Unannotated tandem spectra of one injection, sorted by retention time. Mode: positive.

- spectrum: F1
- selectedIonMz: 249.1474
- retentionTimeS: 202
249.1462 [1000]
245.1061 [55]
237.1127 [84]
236.0797 [55]
234.0677 [104]
221.1821 [61]
211.0762 [72]
209.0616 [90]
197.0155 [98]
190.0131 [72]
189.0919 [72]
185.1328 [55]
180.9815 [64]
175.1001 [78]
172.0989 [64]
162.0433 [90]
159.1136 [69]
153.0208 [92]
84.0820 [78]

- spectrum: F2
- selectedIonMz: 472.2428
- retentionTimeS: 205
472.2429 [415]
470.2389 [132]
469.2221 [176]
459.1669 [123]
457.2603 [123]
457.1868 [170]
453.1940 [110]
410.9833 [107]
393.1194 [101]
385.4060 [148]
347.1469 [167]
346.1885 [110]
344.1311 [113]
331.6783 [107]
327.0240 [164]
325.0440 [116]
322.1870 [211]
303.1699 [299]
296.1154 [94]
261.1081 [116]
259.1577 [104]
250.0733 [141]
246.0949 [94]
211.9944 [126]
187.0773 [141]
180.1020 [1000]
149.0240 [94]
77.0416 [126]

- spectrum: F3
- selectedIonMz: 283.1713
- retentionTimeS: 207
283.1697 [382]
266.1875 [37]
266.0851 [45]
263.0781 [32]
261.0811 [35]
258.9172 [55]
223.1308 [32]
214.2280 [51]
211.0791 [46]
205.0816 [35]
204.0362 [35]
198.0758 [64]
197.0135 [50]
191.1035 [35]
189.1278 [127]
184.9987 [51]
155.1113 [38]
154.9941 [41]
147.0817 [83]
140.0794 [43]
134.0713 [40]
133.0656 [173]
115.0376 [47]
108.0508 [40]
107.0489 [1000]
97.0669 [33]
85.0665 [45]
84.0540 [43]

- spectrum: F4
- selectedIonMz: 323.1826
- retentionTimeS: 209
323.1808 [1000]
321.1707 [236]
321.1315 [117]
321.0971 [88]
295.1190 [97]
289.1056 [120]
278.1199 [77]
276.1113 [91]
269.1279 [120]
269.0444 [94]
267.9106 [94]
267.0536 [83]
265.1072 [80]
261.1049 [94]
247.0844 [85]
234.1092 [94]
223.0476 [94]
217.1116 [114]
216.1116 [88]
212.0886 [91]
197.0830 [97]
193.1212 [83]
189.1112 [80]
176.0624 [83]
161.0905 [103]
124.0777 [80]
123.0472 [174]
85.0640 [91]

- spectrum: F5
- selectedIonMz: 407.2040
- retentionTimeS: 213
407.2014 [1000]
405.2261 [245]
405.1842 [154]
398.1395 [107]
373.1964 [83]
335.0903 [100]
326.1580 [86]
318.1865 [83]
318.1587 [67]
316.0555 [74]
293.1360 [140]
285.1694 [74]
257.0445 [116]
251.1248 [216]
250.0815 [90]
243.1444 [90]
240.0857 [83]
229.0046 [97]
218.0903 [95]
215.0219 [67]
207.0284 [81]
195.1359 [67]
194.1197 [74]
188.0511 [67]
149.0577 [95]
137.0610 [97]
129.0562 [88]
127.0738 [71]

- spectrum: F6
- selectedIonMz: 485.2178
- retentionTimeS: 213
485.2135 [1000]
483.2850 [122]
483.2443 [79]
468.7023 [51]
441.1698 [79]
436.2518 [50]
429.0839 [55]
406.1904 [55]
371.2212 [56]
367.1796 [71]
367.1564 [53]
360.2514 [55]
355.1125 [53]
340.0052 [56]
319.1962 [53]
288.1498 [61]
286.1931 [51]
283.1755 [61]
252.2402 [55]
250.1528 [53]
246.1284 [61]
209.1171 [72]
177.1099 [72]
156.0986 [79]
151.8345 [51]
127.0780 [74]
118.0844 [51]
109.0624 [67]

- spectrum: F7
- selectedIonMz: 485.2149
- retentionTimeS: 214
485.2175 [1000]
483.2559 [262]
483.1328 [89]
475.1356 [81]
473.7701 [126]
425.2259 [73]
392.1217 [87]
386.8128 [102]
373.1430 [105]
345.1851 [102]
337.1237 [81]
335.0787 [73]
291.0842 [105]
289.1872 [73]
285.1803 [97]
281.1732 [79]
236.1255 [76]
231.1450 [134]
227.0909 [73]
223.1117 [84]
215.1262 [94]
203.0954 [87]
188.1079 [97]
185.1359 [102]
167.0661 [76]
159.0654 [89]
153.0956 [84]
126.0921 [76]

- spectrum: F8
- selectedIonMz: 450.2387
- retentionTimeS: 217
450.2415 [892]
448.2968 [38]
447.2800 [43]
431.2327 [99]
413.2290 [59]
405.2066 [50]
348.1606 [38]
344.0695 [37]
326.1594 [92]
325.1557 [1000]
310.1283 [45]
291.1194 [43]
285.0716 [48]
284.0234 [38]
251.1181 [38]
250.1125 [72]
246.7227 [44]
245.1364 [90]
241.1566 [39]
227.1203 [64]
215.0229 [45]
168.0978 [46]
146.0576 [58]
133.1048 [38]
126.0916 [132]
123.0842 [52]
97.1024 [56]
76.9961 [45]

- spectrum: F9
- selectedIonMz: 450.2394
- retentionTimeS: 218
450.2436 [859]
447.2082 [105]
431.3376 [108]
431.2339 [230]
430.3285 [333]
335.1715 [155]
327.1252 [100]
326.1553 [139]
325.1548 [1000]
325.1204 [235]
310.1392 [194]
307.1463 [122]
292.1405 [105]
285.0723 [111]
261.1283 [105]
251.1278 [102]
250.1127 [133]
249.1081 [105]
245.1413 [211]
228.1312 [144]
227.1300 [224]
212.1488 [108]
171.1035 [111]
167.0726 [144]
160.0794 [130]
151.0748 [125]
135.1189 [125]
110.0685 [116]

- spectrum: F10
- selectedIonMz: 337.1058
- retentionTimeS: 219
337.1045 [1000]
335.1804 [126]
335.1213 [6]
334.1710 [5]
319.1596 [7]
316.1591 [5]
296.0773 [8]
290.2143 [6]
285.0926 [5]
279.1116 [8]
276.8634 [6]
271.1054 [5]
253.1975 [5]
233.0715 [6]
231.0460 [5]
221.0461 [9]
207.0662 [6]
182.0462 [5]
173.1795 [9]
166.1209 [5]
163.1550 [6]
141.0939 [5]
139.0779 [7]
125.0979 [8]
101.0562 [9]
93.0641 [9]

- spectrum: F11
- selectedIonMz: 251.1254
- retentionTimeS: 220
251.1232 [1000]
245.0723 [63]
245.0041 [120]
242.0591 [87]
236.2397 [60]
235.1286 [159]
234.0903 [81]
233.0541 [63]
226.9462 [60]
220.0900 [66]
216.0609 [66]
214.1644 [57]
209.1172 [60]
204.1835 [66]
194.0897 [81]
193.1201 [54]
191.1414 [87]
181.0672 [75]
169.1192 [66]
155.1071 [63]
154.9447 [78]
137.0552 [69]
135.0648 [84]
113.0911 [93]
107.0847 [66]
95.0473 [72]
93.0685 [66]
84.0442 [66]

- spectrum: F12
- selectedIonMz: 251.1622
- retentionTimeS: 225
251.1641 [1000]
247.0920 [88]
247.0715 [53]
241.1168 [76]
241.0667 [47]
233.1999 [85]
233.1539 [91]
226.0137 [74]
214.0915 [62]
209.0661 [62]
172.9786 [74]
163.0707 [59]
136.0853 [74]
122.0656 [82]
107.0889 [100]

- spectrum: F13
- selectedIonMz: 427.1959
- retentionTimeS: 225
427.1909 [1000]
425.2089 [241]
413.1974 [47]
395.7297 [41]
365.2245 [44]
349.0956 [47]
323.1194 [46]
321.1051 [44]
315.1924 [40]
291.1114 [104]
274.0977 [48]
273.0957 [65]
267.1448 [53]
256.1310 [40]
251.1755 [62]
247.1076 [48]
231.1299 [63]
215.0173 [62]
209.0803 [75]
199.1248 [44]
179.0661 [40]
162.1441 [48]
149.0935 [59]
149.0615 [63]
145.0851 [48]
137.0797 [41]
135.0729 [50]
111.0831 [43]

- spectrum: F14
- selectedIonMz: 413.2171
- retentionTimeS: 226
413.2202 [1000]
411.2652 [142]
411.2003 [139]
411.1590 [373]
405.0465 [86]
377.2483 [84]
368.6915 [97]
357.1844 [75]
356.1616 [72]
349.2102 [89]
337.2032 [75]
291.1161 [114]
264.1289 [72]
263.1255 [86]
255.0869 [72]
250.1253 [114]
228.1023 [81]
221.1529 [75]
211.1015 [75]
209.0855 [84]
197.0829 [70]
188.1560 [95]
167.0789 [78]
150.1019 [70]
149.0598 [220]
125.0971 [145]
100.1106 [70]
81.0346 [75]

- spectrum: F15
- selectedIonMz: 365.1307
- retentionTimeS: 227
363.2073 [566]
363.1748 [1000]
363.1276 [334]
359.1436 [217]
349.1971 [318]
346.1493 [256]
345.0795 [256]
334.1137 [233]
332.6826 [271]
325.0868 [194]
324.0892 [194]
321.1959 [194]
298.9792 [209]
298.1404 [194]
289.1160 [194]
279.1615 [287]
244.1027 [186]
235.1283 [194]
234.0817 [209]
225.1133 [194]
216.1196 [256]
215.1109 [248]
159.1198 [186]
142.0567 [295]
125.0601 [233]
106.0367 [248]
95.0480 [202]
83.0478 [442]

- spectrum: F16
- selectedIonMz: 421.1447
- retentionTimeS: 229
421.1481 [1000]
419.3079 [30]
419.2365 [122]
419.1877 [45]
406.9753 [29]
366.9508 [27]
365.1358 [44]
345.1831 [38]
309.0512 [53]
267.1287 [28]
263.0811 [27]
262.1131 [37]
260.0552 [33]
259.1226 [36]
257.0674 [27]
249.0385 [28]
239.1219 [27]
203.0624 [28]
193.0187 [42]
169.0853 [40]
162.9808 [29]
152.1177 [42]
150.0490 [27]
130.0601 [27]
127.0799 [45]
125.0986 [27]
123.0455 [28]
115.0800 [37]

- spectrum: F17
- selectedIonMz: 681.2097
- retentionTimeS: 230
679.4095 [35]
645.2318 [34]
575.1733 [47]
513.2706 [32]
481.0650 [40]
423.2052 [33]
395.0612 [36]
379.0724 [33]
367.8777 [51]
367.2159 [59]
366.1358 [280]
365.1360 [1000]
365.0956 [96]
338.1091 [154]
337.1035 [638]
337.0363 [34]
267.1743 [32]
243.0949 [33]
210.0911 [32]
188.0177 [31]

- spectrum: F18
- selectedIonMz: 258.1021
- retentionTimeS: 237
258.1046 [1000]
255.0594 [33]
241.1361 [47]
240.1412 [29]
239.1267 [33]
233.0356 [39]
216.0299 [31]
215.0228 [558]
209.0630 [80]
207.1398 [29]
206.0862 [182]
197.2497 [30]
197.0841 [283]
197.0137 [351]
196.9725 [37]
193.0234 [29]
191.0589 [37]
185.0672 [28]
179.0041 [241]
164.0783 [157]
163.0760 [372]
160.9907 [118]
145.0697 [71]
124.0488 [32]
118.0925 [44]
117.0897 [68]
106.0354 [28]
105.0336 [228]

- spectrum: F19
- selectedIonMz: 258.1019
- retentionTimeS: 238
258.1004 [1000]
241.0381 [49]
240.1322 [49]
239.1305 [71]
218.0706 [92]
215.0225 [554]
209.0726 [176]
206.0891 [192]
198.0831 [56]
197.0860 [363]
197.0119 [465]
192.0651 [61]
189.0439 [58]
180.0081 [49]
179.0012 [507]
178.0113 [55]
164.0776 [238]
163.0753 [216]
160.9873 [100]
159.0472 [53]
145.0715 [47]
135.0580 [66]
118.0924 [111]
117.0892 [66]
105.0336 [462]
97.0661 [46]
92.9546 [52]
83.0867 [52]

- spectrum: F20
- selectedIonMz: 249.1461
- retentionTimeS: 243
249.1491 [1000]
232.1612 [44]
221.0301 [55]
215.0236 [131]
213.0797 [53]
213.0446 [89]
205.1181 [51]
203.0631 [47]
197.0113 [58]
194.9972 [49]
189.0223 [55]
188.0657 [62]
185.1043 [47]
179.0027 [73]
165.9683 [60]
165.0918 [44]
134.0673 [60]
106.0386 [42]
79.0541 [49]

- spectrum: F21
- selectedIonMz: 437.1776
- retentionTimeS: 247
437.1808 [843]
435.2696 [303]
435.2334 [556]
435.1671 [1000]
434.7681 [76]
431.1515 [89]
416.2373 [108]
399.2215 [160]
386.1115 [106]
377.1519 [89]
367.0983 [84]
334.1023 [92]
309.0907 [98]
301.1651 [76]
278.8709 [73]
246.1334 [73]
238.0814 [79]
237.1396 [125]
235.1039 [103]
228.1305 [117]
197.0075 [103]
175.1111 [206]
167.0748 [79]
162.0864 [106]
151.1125 [98]
126.1006 [76]
122.0921 [87]
113.0988 [92]

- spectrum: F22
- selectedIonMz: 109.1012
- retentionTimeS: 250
109.1028 [1000]
105.0031 [54]
99.9464 [137]
87.0054 [141]

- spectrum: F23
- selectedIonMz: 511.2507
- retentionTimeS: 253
511.2539 [1000]
509.2969 [121]
509.2196 [76]
495.2945 [69]
479.0616 [59]
463.6599 [56]
389.1042 [58]
385.9234 [61]
368.8350 [56]
337.1083 [69]
302.1267 [61]
261.1178 [61]
257.1225 [63]
255.0885 [59]
251.1785 [56]
238.1525 [56]
236.1573 [93]
232.0620 [54]
230.1939 [61]
223.1383 [52]
205.1323 [61]
181.1227 [76]
170.9860 [54]
169.1208 [74]
159.1124 [56]
123.1103 [59]
117.0676 [52]
77.0388 [65]

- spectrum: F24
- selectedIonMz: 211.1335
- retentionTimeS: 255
211.1372 [640]
208.1189 [38]
205.0385 [47]
199.0672 [42]
193.1258 [160]
192.1481 [61]
187.2309 [80]
186.0871 [42]
185.0422 [66]
175.1503 [52]
175.1057 [75]
165.0863 [61]
158.1010 [64]
150.0578 [99]
149.0972 [125]
149.0600 [1000]
136.0080 [120]
134.0097 [40]
132.0480 [52]
131.0844 [52]
119.0853 [45]
105.0321 [419]
84.0898 [73]
81.0693 [177]

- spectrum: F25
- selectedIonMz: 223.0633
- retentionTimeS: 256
223.0643 [1000]
217.0542 [71]
213.1259 [47]
213.0419 [51]
210.0105 [58]
209.0082 [91]
207.1316 [73]
207.0338 [47]
202.0870 [58]
199.9984 [58]
196.9760 [44]
192.0957 [78]
191.0021 [133]
184.0963 [62]
179.0009 [53]
177.1292 [67]
166.0511 [55]
165.0835 [58]
160.9679 [40]
129.0189 [64]
111.0772 [51]
107.0664 [53]
105.0326 [38]
83.0285 [55]

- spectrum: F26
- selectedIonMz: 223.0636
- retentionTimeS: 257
223.0653 [1000]
213.9695 [57]
213.0913 [62]
212.0697 [43]
211.0811 [49]
209.0133 [114]
207.1361 [62]
207.0327 [197]
205.0790 [92]
202.1059 [68]
201.0965 [76]
200.1948 [49]
197.0178 [81]
191.0831 [54]
178.0955 [187]
154.9402 [78]
146.0533 [59]
140.9562 [62]
125.0927 [73]

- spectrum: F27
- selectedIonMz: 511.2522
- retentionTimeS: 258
511.2513 [1000]
509.3199 [126]
509.2350 [102]
508.2991 [97]
493.2926 [65]
479.2925 [65]
457.6511 [83]
441.1622 [90]
405.1136 [81]
405.0255 [72]
404.8101 [72]
339.2161 [65]
337.1024 [81]
293.1917 [74]
278.1615 [93]
273.1131 [63]
263.1550 [74]
261.1160 [77]
253.1748 [72]
243.1113 [88]
237.0483 [74]
233.0726 [86]
215.1429 [63]
211.1364 [74]
159.1273 [74]
127.1106 [97]
125.0627 [79]
80.0482 [63]

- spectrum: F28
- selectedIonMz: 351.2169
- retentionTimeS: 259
351.2138 [1000]
349.1926 [108]
333.3040 [49]
318.3648 [52]
318.1912 [36]
298.1047 [59]
291.1451 [55]
289.1407 [59]
283.1307 [35]
275.1556 [52]
273.1033 [35]
251.0243 [33]
243.1743 [41]
241.1647 [33]
233.1206 [41]
227.2032 [44]
197.0002 [40]
195.1050 [35]
191.0251 [44]
185.0461 [43]
180.0525 [40]
151.0741 [36]
149.0572 [68]
144.0976 [55]
133.0589 [49]
131.0868 [67]
93.0686 [54]
85.0636 [55]

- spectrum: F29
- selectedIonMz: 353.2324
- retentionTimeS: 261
353.2307 [980]
351.2116 [1000]
351.1182 [75]
334.2105 [72]
333.2190 [114]
318.2210 [82]
317.2108 [78]
294.1446 [101]
289.1902 [72]
278.0160 [91]
271.0846 [78]
261.1491 [78]
256.9948 [75]
233.0807 [72]
232.9870 [127]
229.0637 [72]
227.0985 [91]
225.1630 [72]
221.1075 [78]
213.1138 [85]
195.1431 [98]
181.1228 [85]
171.0915 [82]
162.1381 [72]
159.0796 [170]
150.9852 [78]
149.0647 [108]
93.0685 [88]

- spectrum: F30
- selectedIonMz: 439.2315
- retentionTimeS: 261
439.2290 [1000]
437.2436 [210]
427.1628 [99]
417.0797 [131]
403.2587 [124]
403.1522 [102]
395.1411 [111]
375.1239 [99]
362.0205 [86]
359.9987 [156]
337.1070 [156]
324.8922 [86]
317.2311 [105]
313.8545 [89]
303.1624 [83]
263.1320 [146]
255.0116 [102]
249.1447 [245]
216.7580 [108]
199.0635 [83]
185.0338 [86]
183.1032 [96]
166.0872 [102]
165.1586 [86]
143.0844 [172]
133.0986 [92]
105.0365 [86]
97.0442 [118]

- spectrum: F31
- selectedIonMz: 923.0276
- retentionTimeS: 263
920.8193 [57]
791.0019 [102]
789.9897 [1000]
781.4816 [65]
678.9776 [113]
677.9793 [488]
657.9728 [110]
565.9620 [360]
563.9641 [74]
545.9515 [84]
467.1880 [53]
454.9279 [81]
453.9468 [80]
451.9467 [78]
433.9442 [145]
431.9502 [62]
341.9421 [68]
339.9431 [58]
321.9316 [203]
320.9159 [72]
259.9318 [58]
248.9151 [68]
247.9343 [248]
246.9182 [75]
245.9386 [106]
229.9186 [110]
212.9111 [106]
165.9440 [54]

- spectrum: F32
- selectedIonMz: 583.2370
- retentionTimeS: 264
583.2402 [1000]
581.2580 [229]
580.3354 [117]
571.5420 [93]
523.2285 [95]
521.3167 [161]
516.0916 [93]
464.2061 [101]
463.1942 [166]
424.1461 [87]
417.2249 [87]
407.4210 [112]
403.1780 [114]
401.2604 [93]
369.1949 [87]
341.2084 [82]
338.1117 [87]
337.1057 [283]
315.1368 [90]
296.0950 [84]
288.0851 [93]
283.1283 [128]
268.1383 [84]
267.1497 [95]
263.1699 [82]
185.0908 [90]
145.0669 [90]
139.0374 [87]

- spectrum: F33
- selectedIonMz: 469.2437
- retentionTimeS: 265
469.2406 [1000]
467.2683 [317]
467.2192 [243]
465.1052 [161]
457.8348 [133]
436.1469 [128]
380.1816 [119]
347.1352 [133]
345.1762 [174]
318.2778 [119]
314.1634 [124]
305.1543 [119]
301.1773 [211]
287.1792 [128]
278.2259 [138]
263.1371 [124]
261.1141 [344]
257.1428 [119]
245.0756 [197]
227.1223 [151]
201.1384 [161]
183.0984 [151]
161.0970 [216]
145.1005 [188]
137.0616 [179]
125.0590 [147]
111.0819 [284]
97.1015 [128]

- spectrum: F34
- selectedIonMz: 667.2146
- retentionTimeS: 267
354.1053 [212]
353.0993 [1000]
338.1096 [63]
337.1040 [406]
337.0648 [32]

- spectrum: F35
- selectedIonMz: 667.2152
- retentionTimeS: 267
665.3659 [45]
355.1148 [61]
354.1025 [157]
353.0991 [1000]
338.1110 [96]
337.1042 [443]

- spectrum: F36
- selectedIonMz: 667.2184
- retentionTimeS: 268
665.3306 [67]
664.3726 [77]
601.2817 [69]
479.1337 [75]
391.9275 [67]
388.2107 [67]
387.2050 [67]
376.2184 [67]
358.9854 [65]
355.1755 [59]
354.2304 [128]
354.1042 [248]
353.2206 [61]
353.0983 [1000]
352.1488 [65]
351.2212 [252]
351.1825 [59]
349.2004 [67]
345.1604 [69]
338.1052 [179]
338.0630 [89]
337.1046 [453]
330.8738 [61]
318.1827 [112]
272.1605 [67]
265.1757 [71]
235.0274 [67]
109.0583 [71]

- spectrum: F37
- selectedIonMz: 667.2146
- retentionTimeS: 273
609.2512 [62]
549.2377 [32]
504.1747 [38]
355.1203 [46]
354.0993 [113]
353.1001 [655]
339.1908 [55]
339.1122 [46]
338.1094 [268]
337.1045 [1000]
335.2286 [50]
335.1892 [109]
149.0555 [32]

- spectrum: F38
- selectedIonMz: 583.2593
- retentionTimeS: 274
583.2547 [1000]
581.3157 [61]
580.3493 [66]
569.0125 [70]
550.3361 [76]
523.2050 [54]
522.9723 [64]
520.5881 [59]
483.1696 [49]
466.2127 [51]
436.1705 [68]
436.0074 [51]
395.1614 [58]
373.1992 [70]
372.1395 [51]
341.0845 [68]
323.0459 [66]
299.1367 [93]
298.1232 [107]
297.1246 [726]
285.1255 [93]
284.1099 [80]
267.1711 [120]
266.1457 [54]
231.0625 [61]
227.0635 [64]
215.1234 [64]
144.0739 [63]

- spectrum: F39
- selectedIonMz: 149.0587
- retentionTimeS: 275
149.0598 [1000]
144.9852 [18]
122.0228 [22]
121.0204 [16]
105.0327 [153]

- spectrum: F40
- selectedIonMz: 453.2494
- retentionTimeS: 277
453.2504 [1000]
451.2624 [132]
451.2308 [98]
451.0312 [37]
450.9614 [41]
435.2301 [47]
433.2460 [63]
432.2874 [38]
415.3248 [37]
407.3311 [39]
406.2371 [43]
399.3339 [76]
391.0584 [38]
381.1320 [60]
379.0282 [37]
353.1233 [75]
308.8799 [37]
275.2037 [43]
263.0781 [51]
243.0980 [53]
235.0925 [42]
234.0774 [57]
201.1255 [39]
186.2228 [36]
157.1060 [48]
151.0774 [43]
97.1049 [47]
76.0385 [42]

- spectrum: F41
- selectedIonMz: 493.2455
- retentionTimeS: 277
493.2384 [1000]
491.3058 [121]
491.2684 [225]
491.2219 [79]
475.3298 [79]
466.2707 [65]
462.1141 [67]
453.8214 [100]
444.7353 [70]
404.1477 [63]
369.1497 [70]
361.2450 [77]
339.1660 [121]
337.7627 [74]
298.1193 [74]
295.2006 [97]
289.1644 [65]
247.1294 [65]
245.0741 [70]
228.1523 [70]
201.0907 [77]
179.0675 [67]
177.1051 [65]
164.9311 [72]
157.0935 [60]
146.0922 [65]
129.0713 [67]
85.0671 [74]

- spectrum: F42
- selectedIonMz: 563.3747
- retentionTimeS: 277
563.3712 [1000]
561.3498 [110]
561.3115 [67]
560.2437 [36]
486.5924 [33]
445.8912 [44]
443.1861 [33]
434.1672 [36]
421.1779 [35]
415.2257 [33]
401.2171 [44]
374.1074 [36]
373.1902 [40]
363.1581 [36]
355.1787 [37]
352.2028 [54]
337.1041 [95]
277.1751 [40]
269.0895 [38]
245.1334 [47]
241.1659 [41]
227.1344 [39]
213.1161 [46]
211.1312 [50]
189.1204 [33]
157.1023 [34]
124.0930 [37]
115.0746 [31]

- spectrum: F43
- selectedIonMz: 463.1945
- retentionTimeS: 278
463.1948 [1000]
461.2561 [94]
461.2241 [73]
435.2900 [112]
429.2584 [75]
423.8002 [59]
415.1586 [77]
413.3763 [124]
400.9366 [59]
384.1783 [66]
373.9458 [66]
346.1660 [73]
338.1785 [59]
336.1115 [66]
321.1642 [61]
297.0962 [63]
274.1176 [84]
268.0846 [98]
255.2098 [75]
254.1523 [61]
245.1319 [115]
233.0802 [103]
233.0347 [63]
222.0651 [61]
151.0755 [70]
142.0783 [63]
138.0509 [63]
86.0949 [68]

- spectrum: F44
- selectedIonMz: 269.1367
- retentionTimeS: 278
269.1390 [1000]
267.1575 [48]
258.1207 [111]
255.1056 [75]
252.2125 [69]
251.2090 [61]
248.1357 [63]
248.0454 [59]
247.0499 [51]
245.0206 [42]
241.0353 [48]
237.1309 [48]
235.2136 [77]
233.1878 [49]
228.9245 [51]
217.0442 [71]
205.0891 [67]
177.1209 [61]
170.8981 [59]
167.0671 [57]
164.1077 [55]
161.0957 [42]
144.0912 [48]
123.1194 [42]
111.0771 [89]
105.0307 [49]
99.0746 [49]
81.0719 [51]

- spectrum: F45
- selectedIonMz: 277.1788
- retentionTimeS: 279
277.1770 [1000]
275.2764 [144]
274.0746 [75]
270.9382 [86]
265.1198 [104]
253.0753 [75]
245.1426 [75]
245.1038 [78]
244.0829 [92]
235.1683 [75]
234.1383 [86]
231.9924 [72]
231.1336 [81]
218.1504 [72]
214.9988 [81]
206.1189 [127]
191.1029 [86]
189.0492 [78]
179.0884 [89]
168.0904 [92]
161.9461 [69]
159.0812 [75]
147.1199 [98]
145.1002 [86]
137.1078 [89]
123.1157 [101]
97.1031 [75]
81.0733 [95]

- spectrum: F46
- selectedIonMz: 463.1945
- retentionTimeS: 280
463.1932 [1000]
461.3299 [86]
461.2487 [150]
460.2543 [107]
448.6820 [118]
444.2637 [137]
443.2639 [255]
425.3057 [80]
418.0660 [86]
390.7281 [105]
347.1103 [110]
345.1619 [78]
313.1595 [75]
291.1168 [80]
263.0811 [91]
255.1609 [99]
245.1385 [158]
227.0645 [115]
217.1396 [80]
203.1393 [72]
202.1784 [94]
183.1061 [96]
172.1420 [72]
161.0764 [80]
153.1246 [75]
153.0866 [137]
147.1205 [96]
141.0966 [72]

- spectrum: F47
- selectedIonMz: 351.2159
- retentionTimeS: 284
349.2024 [1000]
334.2322 [511]
332.1637 [535]
329.0933 [535]
317.2130 [558]
310.1436 [581]
305.1917 [674]
294.6765 [581]
280.0647 [511]
274.9755 [581]
272.9683 [581]
257.9054 [674]
242.1633 [628]
237.1830 [511]
232.1265 [488]
231.1086 [604]
217.0826 [488]
207.1349 [511]
196.9085 [883]
195.0948 [581]
195.0471 [698]
179.0813 [767]
167.1123 [767]
165.0420 [791]
164.1208 [581]
150.0894 [744]
121.0683 [558]
81.0705 [628]

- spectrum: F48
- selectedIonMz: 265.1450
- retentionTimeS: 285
258.9890 [722]
255.0643 [444]
254.1180 [972]
253.1286 [583]
253.0913 [611]
249.1467 [611]
247.1467 [667]
246.1991 [889]
229.1887 [1000]
218.9554 [556]
215.0227 [694]
211.9858 [750]
206.1170 [833]
205.0429 [472]
200.1966 [916]
191.0912 [861]
190.0963 [1000]
179.0548 [944]
178.0574 [667]
167.1009 [583]
165.1284 [472]
161.0682 [972]
145.1028 [694]
135.1172 [750]
125.1022 [750]
109.1021 [472]
107.0845 [889]
89.0274 [944]

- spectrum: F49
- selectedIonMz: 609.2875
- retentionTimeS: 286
609.2876 [1000]
607.4112 [119]
607.3516 [127]
607.2993 [149]
476.2102 [56]
475.2998 [54]
436.8418 [54]
421.1801 [110]
386.1526 [93]
373.2216 [65]
365.1418 [88]
351.2139 [114]
351.1806 [73]
337.1016 [147]
325.1582 [58]
289.1469 [101]
281.1116 [60]
279.2239 [56]
277.1384 [71]
268.1623 [90]
223.1074 [60]
220.1098 [52]
213.1107 [54]
209.0830 [95]
193.0056 [80]
169.0882 [69]
161.1291 [60]
119.0884 [52]

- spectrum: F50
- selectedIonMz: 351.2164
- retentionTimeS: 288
351.2141 [1000]
349.2789 [77]
349.2388 [45]
349.2003 [236]
349.1644 [73]
349.1361 [71]
323.1852 [47]
293.0900 [73]
292.1972 [71]
257.2245 [47]
252.1201 [49]
251.1169 [71]
249.1039 [47]
231.0587 [54]
227.0313 [69]
222.1921 [43]
209.0849 [43]
201.1247 [47]
189.1062 [47]
183.1139 [54]
177.0749 [56]
175.7963 [62]
151.1104 [56]
149.0997 [47]
134.9980 [43]
130.0876 [43]
113.0677 [75]
83.0867 [58]

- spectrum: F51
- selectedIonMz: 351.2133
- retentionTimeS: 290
351.2156 [1000]
349.1953 [257]
343.6695 [79]
343.1425 [82]
336.1623 [110]
334.2174 [82]
333.2241 [113]
325.0553 [106]
318.9363 [89]
312.8506 [140]
293.1774 [75]
293.1538 [79]
275.1675 [75]
264.0824 [86]
249.1147 [123]
246.0602 [75]
217.1362 [79]
215.1477 [103]
212.0122 [116]
193.0799 [89]
191.0673 [127]
181.0800 [106]
149.0570 [75]
141.0105 [82]
140.9209 [86]
140.0703 [79]
123.0489 [79]
99.0824 [116]

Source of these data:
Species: Homo sapiens
MS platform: maXis
Study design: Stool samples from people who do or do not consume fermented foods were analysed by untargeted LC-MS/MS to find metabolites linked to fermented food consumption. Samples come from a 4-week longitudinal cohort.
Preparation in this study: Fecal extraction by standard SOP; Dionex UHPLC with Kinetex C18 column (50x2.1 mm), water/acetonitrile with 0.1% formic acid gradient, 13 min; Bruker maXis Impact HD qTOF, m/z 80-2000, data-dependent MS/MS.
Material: feces
Study: Danone fermentation study
Keywords: fecal, fermentation, fermented foods
Repository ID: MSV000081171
